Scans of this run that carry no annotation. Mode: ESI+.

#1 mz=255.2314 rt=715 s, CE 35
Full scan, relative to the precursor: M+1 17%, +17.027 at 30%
79.1130 ... 27
81.0996 ... 140
83.1084 ... 28
85.0082 ... 39
93.0243 ... 34
95.0947 ... 132
97.1257 ... 77
99.1167 ... 31
107.1193 ... 36
111.1121 ... 39
113.0227 ... 30
121.1364 ... 161
123.0739 ... 146
125.0374 ... 26
127.1086 ... 43
135.1066 ... 219
137.1670 ... 98
177.1822 ... 33
214.0311 ... 32
219.2760 ... 423
225.1926 ... 33
237.1280 ... 999

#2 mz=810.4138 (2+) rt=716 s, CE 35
665.8852 ... 119
666.5779 ... 116
680.0331 ... 787
681.0330 ... 162
722.5668 ... 186
723.6804 ... 55
727.6783 ... 60
736.3923 ... 999
737.0578 ... 791
738.0002 ... 93
788.1304 ... 224
789.0035 ... 65
793.1920 ... 106
801.8101 ... 202
994.4241 ... 54
1065.4601 ... 113
1066.5310 ... 72
1164.4746 ... 278
1165.4701 ... 188
1166.4983 ... 48
1221.5010 ... 109
1222.4260 ... 92

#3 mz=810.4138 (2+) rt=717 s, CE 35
308.2554 ... 39
456.2094 ... 41
665.8359 ... 84
666.5799 ... 58
680.0978 ... 509
681.0742 ... 112
722.6347 ... 121
736.6537 ... 999
737.5779 ... 205
788.1281 ... 160
788.9044 ... 32
793.1799 ... 47
794.0783 ... 38
801.8328 ... 314
802.6365 ... 61
994.4185 ... 43
1065.4026 ... 69
1066.4771 ... 56
1164.5654 ... 164
1165.5197 ... 117
1221.5160 ... 83
1222.5925 ... 45

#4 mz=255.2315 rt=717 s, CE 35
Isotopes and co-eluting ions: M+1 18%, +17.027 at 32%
81.0660 ... 200
83.1083 ... 42
85.0865 ... 41
95.0315 ... 172
99.0184 ... 42
109.1458 ... 158
111.1422 ... 56
112.9921 ... 49
121.0670 ... 160
123.1481 ... 202
125.0371 ... 33
127.1132 ... 64
135.1568 ... 247
137.0897 ... 120
139.1569 ... 33
141.1107 ... 95
149.1851 ... 193
163.0909 ... 109
213.0686 ... 37
214.0861 ... 32
219.2049 ... 527
237.1716 ... 999

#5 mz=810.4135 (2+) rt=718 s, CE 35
666.1118 ... 243
667.1103 ... 60
679.8616 ... 472
680.5244 ... 412
681.5446 ... 51
722.6060 ... 163
727.6473 ... 58
736.3220 ... 916
737.0639 ... 999
787.7853 ... 131
788.4150 ... 131
789.1177 ... 56
793.2308 ... 84
801.8706 ... 278
994.3316 ... 59
1065.4133 ... 133
1066.4666 ... 65
1164.5103 ... 312
1165.5012 ... 211
1166.6279 ... 60
1221.5520 ... 140
1222.5175 ... 102

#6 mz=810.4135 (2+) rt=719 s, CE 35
666.1658 ... 120
679.8516 ... 245
680.4954 ... 293
681.5688 ... 46
722.6781 ... 132
723.6848 ... 36
736.5914 ... 999
737.6337 ... 213
788.1536 ... 169
789.0410 ... 38
793.3017 ... 53
794.2757 ... 33
801.8488 ... 273
802.6351 ... 52
994.3836 ... 51
1065.4896 ... 81
1066.4923 ... 38
1164.4130 ... 168
1165.5186 ... 109
1166.5900 ... 40
1221.5463 ... 70
1222.5469 ... 45

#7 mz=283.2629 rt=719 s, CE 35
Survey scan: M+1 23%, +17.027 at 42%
93.0505 ... 49
95.0586 ... 216
97.0691 ... 55
109.0617 ... 176
111.0753 ... 45
121.1012 ... 108
123.1593 ... 85
135.0273 ... 241
137.0509 ... 45
149.1388 ... 200
151.1985 ... 70
155.1742 ... 41
163.2122 ... 101
169.0124 ... 49
177.1613 ... 75
191.2055 ... 43
205.1890 ... 26
225.0123 ... 25
241.0352 ... 45
247.2695 ... 514
265.2015 ... 999
267.0091 ... 107

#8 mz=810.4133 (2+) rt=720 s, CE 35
665.8068 ... 108
666.5544 ... 148
679.7712 ... 430
680.5029 ... 446
681.3219 ... 50
722.6332 ... 189
727.7756 ... 65
736.3592 ... 774
737.0626 ... 999
787.9628 ... 146
788.6738 ... 136
792.8116 ... 44
793.7386 ... 96
801.7020 ... 210
994.3257 ... 68
1065.4559 ... 125
1066.4723 ... 70
1164.4476 ... 296
1165.5151 ... 199
1166.6741 ... 83
1221.5059 ... 111
1222.4790 ... 70

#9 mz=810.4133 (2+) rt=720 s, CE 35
666.1096 ... 96
667.0836 ... 31
679.8231 ... 285
680.5035 ... 297
681.3737 ... 27
722.6333 ... 116
723.5134 ... 29
727.8785 ... 30
736.6147 ... 999
737.6018 ... 156
788.1688 ... 178
789.0621 ... 44
793.5300 ... 64
801.9666 ... 335
994.3586 ... 40
1065.4307 ... 80
1066.4229 ... 56
1164.4636 ... 175
1165.4375 ... 98
1166.5116 ... 35
1221.5487 ... 61
1222.5505 ... 54

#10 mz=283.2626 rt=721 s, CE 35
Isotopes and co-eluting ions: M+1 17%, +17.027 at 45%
93.0551 ... 39
95.0621 ... 225
109.1422 ... 169
111.1358 ... 55
121.1108 ... 105
123.1278 ... 80
125.1425 ... 36
134.1377 ... 24
135.1396 ... 238
137.0535 ... 43
151.1763 ... 77
155.1105 ... 33
163.1596 ... 102
165.1145 ... 54
169.0858 ... 46
177.1618 ... 76
183.2240 ... 27
191.1786 ... 60
240.9631 ... 38
247.2101 ... 503
265.1913 ... 999
267.0761 ... 105

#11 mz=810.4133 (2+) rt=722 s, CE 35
308.1589 ... 36
665.8773 ... 71
666.5612 ... 90
679.7791 ... 267
680.5110 ... 334
681.3934 ... 36
722.6248 ... 138
727.8010 ... 44
736.5746 ... 999
737.6049 ... 200
787.8624 ... 76
788.5871 ... 87
793.4950 ... 36
801.8317 ... 171
994.4944 ... 41
1065.4641 ... 73
1066.4475 ... 43
1164.4332 ... 194
1165.4744 ... 100
1166.4065 ... 43
1221.4873 ... 62
1222.5862 ... 59

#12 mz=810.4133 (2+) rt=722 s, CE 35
308.2452 ... 46
665.8112 ... 128
666.5189 ... 123
680.0222 ... 680
680.8849 ... 147
722.6506 ... 171
736.4528 ... 999
737.1619 ... 698
788.0959 ... 246
788.9987 ... 87
793.2592 ... 73
801.3964 ... 72
802.0175 ... 328
994.3559 ... 55
995.4873 ... 46
1065.4323 ... 131
1066.4871 ... 79
1164.5175 ... 289
1165.4971 ... 183
1166.4478 ... 72
1221.4711 ... 109
1222.5449 ... 71

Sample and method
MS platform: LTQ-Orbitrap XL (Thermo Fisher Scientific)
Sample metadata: a blank or control run
Data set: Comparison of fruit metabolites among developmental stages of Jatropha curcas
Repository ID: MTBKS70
